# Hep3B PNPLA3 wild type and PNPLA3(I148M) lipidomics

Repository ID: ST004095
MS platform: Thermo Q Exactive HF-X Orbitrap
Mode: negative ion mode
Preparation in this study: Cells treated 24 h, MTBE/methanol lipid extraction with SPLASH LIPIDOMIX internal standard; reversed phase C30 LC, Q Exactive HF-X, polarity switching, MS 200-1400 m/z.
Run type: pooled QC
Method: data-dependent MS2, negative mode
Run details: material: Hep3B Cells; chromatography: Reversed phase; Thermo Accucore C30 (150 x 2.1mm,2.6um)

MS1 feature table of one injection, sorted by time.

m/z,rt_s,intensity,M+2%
862.559,609,1.1e5,-
786.506,609,9.0e4,-
835.532,611,1.2e5,-
814.600,611,8.5e4,-
713.496,611,9.0e4,-
302.821,611,8.8e4,-
817.688,612,7.4e4,-
214.686,614,1.3e5,-
871.534,614,8.9e4,-
895.535,615,1.0e5,-
233.154,615,6.9e4,-
280.983,618,9.1e4,-
228.993,619,1.0e5,-
830.568,619,9.8e4,-
214.673,619,7.9e4,-
702.507,622,8.1e4,-
746.608,623,1.0e5,-
824.503,624,1.2e5,-
898.482,624,1.1e5,-
773.571,624,9.0e4,-
763.469,624,1.2e5,-
814.600,624,1.1e5,-
302.837,628,1.0e5,-
1094.683,629,9.9e4,-
746.610,629,1.2e5,-
233.154,632,1.0e5,-
779.837,632,9.7e4,-
834.527,632,7.9e4,-
740.514,633,1.1e5,-
383.353,633,6.9e4,-
814.601,633,1.3e5,-
790.549,634,1.2e5,-
802.551,642,1.2e5,-
233.154,642,8.6e4,-
250.144,643,8.9e4,-
1554.131,644,1.1e5,-
777.633,646,6.3e4,-
817.561,647,5.1e4,-
1556.085,647,5.5e4,-
659.513,648,1.1e5,-
722.617,648,8.9e4,-
886.504,648,5.8e4,-
242.943,648,8.2e4,-
727.511,648,2.7e4,-
880.487,649,5.1e4,-
475.359,649,4.1e4,-
784.644,649,9.5e4,-
1453.093,649,6.4e4,-
503.371,649,6.0e4,-
733.502,649,5.4e4,-
781.632,649,5.0e4,-
329.047,649,4.7e4,-
1458.060,649,4.2e4,-
344.979,649,1.2e5,-
1557.090,649,7.0e4,-
365.342,649,5.7e4,-
740.505,649,5.2e4,-
293.176,649,5.2e4,-
226.966,649,4.3e4,-
489.356,650,5.5e4,-
796.513,650,5.5e4,-
1456.056,650,1.0e5,-
886.552,650,4.5e4,-
726.508,651,8.9e4,-
212.999,651,4.5e4,-
505.351,651,7.2e4,-
1457.059,652,1.2e5,-
885.549,652,9.7e4,-
944.563,652,6.2e4,-
294.982,652,5.6e4,-
698.558,652,9.9e4,-
759.518,653,5.4e4,-
746.571,653,6.1e4,-
812.550,654,1.1e5,-
898.482,654,5.7e4,-
248.960,698,1.1e5,-
751.532,698,1.0e5,-
864.574,699,1.3e5,-
741.566,701,1.3e5,-
769.559,701,1.0e5,-
280.983,702,9.0e4,-
841.578,705,9.7e4,-
248.960,709,9.7e4,-
749.532,709,9.1e4,-
739.590,710,1.3e5,-
805.570,710,1.2e5,-
280.983,711,9.7e4,-
791.081,712,1.1e5,-
688.492,713,1.2e5,-
762.519,715,1.3e5,-
756.555,715,1.0e5,-
228.994,715,6.3e4,-
708.545,717,1.1e5,-
302.825,718,1.1e5,-
849.550,718,9.9e4,-
375.052,718,7.0e4,-
810.567,720,1.1e5,-
746.613,721,8.6e4,-
228.994,722,8.5e4,-
890.574,723,1.2e5,-
760.548,723,6.3e4,-
835.531,723,1.1e5,-
831.585,724,7.3e4,-
867.595,726,8.9e4,-
913.578,726,8.4e4,-
747.566,728,8.4e4,-
836.582,728,8.4e4,-
879.596,728,7.3e4,-
827.567,729,6.9e4,-
715.511,729,6.5e4,-
760.549,729,5.1e4,-
816.619,729,6.7e4,-
825.547,730,5.6e4,-
212.999,730,4.0e4,-
821.514,730,6.1e4,-
375.052,730,4.5e4,-
861.550,731,9.6e4,-
230.986,731,5.3e4,-
862.557,731,1.2e5,-
599.500,731,7.0e4,-
820.511,732,1.2e5,-
934.647,732,6.9e4,-
573.484,732,6.8e4,-
574.479,732,6.2e4,-
294.982,732,4.3e4,-
863.562,733,5.1e4,-
751.533,734,5.5e4,-
735.518,735,5.0e4,-
819.585,735,4.4e4,-
788.535,735,3.3e4,-
1122.714,735,6.5e4,-
293.176,735,3.3e4,-
299.919,735,6.9e4,-
229.007,735,5.2e4,-
812.499,735,4.6e4,-
813.593,736,1.1e5,-
242.943,736,5.7e4,-
325.184,736,4.1e4,-
223.028,736,4.0e4,-
760.549,736,4.2e4,-
800.614,736,3.5e4,-
879.594,736,3.2e4,-
839.560,737,6.0e4,-
902.514,737,4.9e4,-
214.646,737,5.9e4,-
880.530,737,4.5e4,-
439.415,737,4.0e4,-
867.595,737,4.0e4,-
302.836,738,4.6e4,-
757.558,738,3.8e4,-
801.562,738,7.1e4,-
737.583,738,5.4e4,-
875.565,738,5.2e4,-
763.599,738,3.3e4,-
800.546,740,7.2e4,-
762.535,740,5.4e4,-
876.572,740,3.4e4,-
851.564,740,3.3e4,-
902.593,740,2.4e4,-
308.997,740,2.7e4,-
384.935,740,2.3e4,-
825.549,741,3.6e4,-
731.541,741,2.4e4,-
880.531,741,3.3e4,-
794.631,742,3.0e4,-
786.565,742,2.5e4,-
214.644,742,5.0e4,-
747.614,742,2.6e4,-
484.999,742,3.0e4,-
757.646,742,3.0e4,-
425.400,743,3.5e4,-
222.878,743,2.7e4,-
799.549,744,8.0e4,-
857.601,744,4.7e4,-
439.415,744,3.2e4,-
738.508,744,3.0e4,-
316.947,745,4.0e4,-
922.579,745,3.7e4,-
467.446,745,3.6e4,-
896.563,746,5.6e4,-
294.982,746,4.5e4,-
293.176,746,4.5e4,-
676.513,747,4.6e4,-
731.537,747,3.0e4,-
311.168,747,4.3e4,-
716.523,748,8.2e4,-
714.513,749,1.1e5,-
609.529,751,1.2e5,-
344.979,779,1.2e5,-
780.562,780,1.1e5,-
766.943,782,1.3e5,-
344.979,782,1.2e5,-
233.154,783,8.8e4,-
818.567,785,1.1e5,-
1556.075,786,1.2e5,-
804.532,787,1.2e5,-
596.526,787,9.2e4,-
1552.132,788,9.4e4,-
344.978,789,1.1e5,-
826.560,789,1.1e5,-
